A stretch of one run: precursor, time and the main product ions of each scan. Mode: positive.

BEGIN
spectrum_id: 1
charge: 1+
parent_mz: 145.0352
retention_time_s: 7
m/z,Intensität
56.9652,3
84.9598,100
99.0440,4
102.9703,25
120.9809,12
121.9662,15
122.0193,29
END

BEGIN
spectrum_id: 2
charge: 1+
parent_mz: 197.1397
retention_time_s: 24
m/z,Intensität
56.0499,5
69.0450,5
70.0654,5
71.0495,5
72.0811,13
84.0809,27
85.0762,5
87.0442,23
110.0600,30
110.0713,29
111.0632,7
120.0808,63
121.0841,6
126.0220,22
127.0978,21
129.1022,14
130.0862,16
137.1074,36
147.1128,17
152.0705,15
152.0822,8
168.1019,11
179.0816,9
179.1293,100
180.0643,7
180.1329,5
193.0022,5
197.1416,70
END

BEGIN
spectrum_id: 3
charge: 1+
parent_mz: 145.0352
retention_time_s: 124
m/z,Intensität
84.9598,100
86.0966,4
97.0076,4
99.0441,5
102.9703,25
120.9809,13
121.9662,12
122.0193,54
END

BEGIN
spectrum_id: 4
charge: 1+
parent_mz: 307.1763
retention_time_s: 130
m/z,Intensität
69.0702,6
70.0654,72
72.0811,38
74.0606,5
84.0446,19
84.0809,44
86.0965,100
105.0702,7
110.0715,22
112.0871,25
113.0712,14
114.0666,5
115.0866,13
116.0709,23
120.0809,12
129.1024,12
130.0863,19
156.0772,14
158.0928,37
175.1195,19
188.0703,5
197.1279,6
209.1179,5
247.1442,7
248.1281,20
272.1279,5
290.1455,17
307.1738,83
END

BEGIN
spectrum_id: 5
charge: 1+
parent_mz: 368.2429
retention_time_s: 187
m/z,Intensität
70.0655,15
72.0811,16
81.0701,4
84.0808,23
86.0965,36
97.0649,4
109.0651,4
110.0719,7
116.0709,4
120.0808,18
145.1016,3
156.0769,4
239.1177,5
276.1590,3
290.2107,21
314.2121,11
331.2356,3
332.2218,100
333.2244,13
350.2327,82
351.2353,11
368.2459,73
END

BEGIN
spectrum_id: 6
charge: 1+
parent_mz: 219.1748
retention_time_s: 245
m/z,Intensität
120.0795,3
128.1556,3
148.0757,4
163.0070,3
172.9533,6
178.8994,3
203.1432,18
219.1749,100
END

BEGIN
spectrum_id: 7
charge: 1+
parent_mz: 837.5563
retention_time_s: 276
m/z,Intensität
72.0811,5
86.0966,11
429.2615,100
430.2655,19
431.2767,20
END

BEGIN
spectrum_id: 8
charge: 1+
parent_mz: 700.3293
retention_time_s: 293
m/z,Intensität
57.9721,4
72.0812,5
78.8990,3
87.9601,4
107.0855,7
121.1009,5
129.1032,5
149.1331,5
154.9323,22
172.9429,100
177.9469,5
190.9537,89
195.9591,67
213.9692,68
405.0871,5
515.2513,7
559.2418,7
577.2505,17
595.2607,5
END

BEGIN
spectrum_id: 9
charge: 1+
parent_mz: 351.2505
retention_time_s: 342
m/z,Intensität
69.9305,6
81.0698,8
125.0638,5
131.0708,5
351.2510,100
END

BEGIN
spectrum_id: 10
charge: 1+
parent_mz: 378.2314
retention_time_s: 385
m/z,Intensität
319.1940,11
337.2050,100
338.2083,9
355.2158,21
378.2318,3
END

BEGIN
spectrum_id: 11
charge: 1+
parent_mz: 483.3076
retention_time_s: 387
m/z,Intensität
80.9480,5
90.9765,18
104.1069,8
215.9238,5
288.9216,8
333.2398,8
404.3096,5
432.9436,5
483.3038,100
END

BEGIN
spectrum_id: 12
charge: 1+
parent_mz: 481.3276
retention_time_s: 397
m/z,Intensität
84.9646,6
98.9841,11
147.1866,6
155.0101,36
165.0898,7
290.3080,7
481.3334,100
END

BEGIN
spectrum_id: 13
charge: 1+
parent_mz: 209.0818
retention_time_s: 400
m/z,Intensität
84.9598,100
102.9703,22
120.9808,9
125.9863,12
143.9968,40
149.0600,3
162.0077,4
209.0824,6
END

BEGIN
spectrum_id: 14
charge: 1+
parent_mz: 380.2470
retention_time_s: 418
m/z,Intensität
79.9177,6
89.0595,7
90.9769,19
107.9670,8
123.0435,8
201.1143,10
216.1026,8
244.1335,100
321.2105,28
339.2217,58
340.2211,8
357.2318,33
365.1495,7
END

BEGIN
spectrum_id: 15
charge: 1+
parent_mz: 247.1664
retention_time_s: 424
m/z,Intensität
107.9669,5
124.0870,100
END

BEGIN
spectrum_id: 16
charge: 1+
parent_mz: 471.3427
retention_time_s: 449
m/z,Intensität
89.0630,2
90.9767,4
168.0012,2
203.8737,2
213.0890,3
239.9833,2
321.2766,27
322.2788,8
328.2256,2
333.9382,2
456.2759,11
465.2504,2
471.3438,100
END

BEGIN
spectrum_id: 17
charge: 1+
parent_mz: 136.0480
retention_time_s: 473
m/z,Intensität
91.0543,35
95.0605,37
109.0766,48
118.9111,25
119.0607,23
136.0497,100
END

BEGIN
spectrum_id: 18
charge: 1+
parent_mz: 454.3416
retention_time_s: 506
m/z,Intensität
90.9767,10
143.9960,5
172.0490,6
182.8948,6
190.9420,5
273.9445,6
293.8924,5
305.2840,6
454.3413,100
END

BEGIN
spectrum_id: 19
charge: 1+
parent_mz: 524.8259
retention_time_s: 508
m/z,Intensität
90.9767,10
184.8892,100
252.8763,57
320.8641,28
323.7155,7
END

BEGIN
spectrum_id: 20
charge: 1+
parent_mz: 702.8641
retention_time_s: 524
m/z,Intensität
90.9767,70
158.9641,52
226.9516,100
428.8669,8
END
